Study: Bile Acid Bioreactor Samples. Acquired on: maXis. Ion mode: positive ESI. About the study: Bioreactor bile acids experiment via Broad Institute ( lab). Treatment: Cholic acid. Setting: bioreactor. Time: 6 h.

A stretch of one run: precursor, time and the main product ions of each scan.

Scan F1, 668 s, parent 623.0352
strong (>30%): 623.033 558.016 540.004 477.988
medium (5-30%): 541.009 475.991 455.988 415.973 413.976 393.968

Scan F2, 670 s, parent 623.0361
strong (>30%): 623.031 558.018 540.007 477.991
medium (5-30%): 475.995 455.988 415.974 413.978 393.970 331.956

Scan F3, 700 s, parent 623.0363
strong (>30%): 623.028 558.016 540.005 415.975 413.982
medium (5-30%): 541.005 478.994 477.978 351.956 289.939

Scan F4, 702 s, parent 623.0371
strong (>30%): 623.029 540.010 477.990
medium (5-30%): 558.015 541.010 455.993 413.981 331.946 204.972 176.064

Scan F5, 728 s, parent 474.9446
strong (>30%): 135.003
medium (5-30%): 343.222 226.950 176.066 164.029 162.052 158.963 136.012 134.020 132.987

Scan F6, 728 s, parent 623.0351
strong (>30%): 623.027 540.000 477.986 475.997 415.976 226.952
medium (5-30%): 558.012 395.004 267.973 227.948

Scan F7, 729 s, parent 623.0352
strong (>30%): 623.031 558.011 226.949
medium (5-30%): 540.000 455.988 250.990 168.005

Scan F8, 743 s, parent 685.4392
strong (>30%): 685.432
weak (<5%): 497.263 343.242 308.014 240.988 226.944

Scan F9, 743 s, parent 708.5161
strong (>30%): 663.451 608.386 607.389 551.329
medium (5-30%): 664.455 552.334 496.273 495.266 439.203 162.052

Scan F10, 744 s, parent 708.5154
strong (>30%): 663.454 608.398 607.391 552.329 551.328 495.262
medium (5-30%): 664.457 553.336 496.266 439.202

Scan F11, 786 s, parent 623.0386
strong (>30%): 623.031 558.021 540.002 476.001 226.950
medium (5-30%): 477.982 393.964 331.949 158.965 90.977

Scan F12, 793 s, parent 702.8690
strong (>30%): 226.951
medium (5-30%): 430.914 362.926 158.964
weak (<5%): 507.861 498.905 296.875 294.945 227.952 96.087

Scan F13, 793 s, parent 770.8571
strong (>30%): 226.952
medium (5-30%): 430.916 362.926 294.941 158.963
weak (<5%): 566.885 498.898 431.914 363.928 90.974

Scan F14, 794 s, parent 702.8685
strong (>30%): 226.952
medium (5-30%): 430.917 362.925 158.964
weak (<5%): 498.894 336.932 294.941 238.920 227.958 90.978

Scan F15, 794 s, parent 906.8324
strong (>30%): 430.911 362.923 226.951
medium (5-30%): 839.822 702.878 634.864 566.882 498.906 294.941 158.961

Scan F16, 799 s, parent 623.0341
strong (>30%): 623.034 540.007 477.988
medium (5-30%): 558.020 475.994 455.984 415.975 413.983 393.974 331.954

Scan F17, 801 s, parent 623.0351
strong (>30%): 623.031 540.007 477.990
medium (5-30%): 558.019 541.012 475.997 455.984 415.971 413.977 393.972

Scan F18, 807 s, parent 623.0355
strong (>30%): 623.033 558.018 540.007 477.991
medium (5-30%): 541.010 475.993 455.986 415.974 393.970 331.954

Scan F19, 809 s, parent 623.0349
strong (>30%): 623.032 558.019 540.007 477.987
medium (5-30%): 475.993 455.986 415.976 413.975 393.970 331.954

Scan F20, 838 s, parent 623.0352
strong (>30%): 623.031 558.015 540.005 477.987
medium (5-30%): 541.008 475.991 455.984 415.969 413.975 393.969

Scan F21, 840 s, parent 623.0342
strong (>30%): 623.031 558.017 540.006 477.989
medium (5-30%): 541.009 475.993 455.989 415.974 413.977 393.971
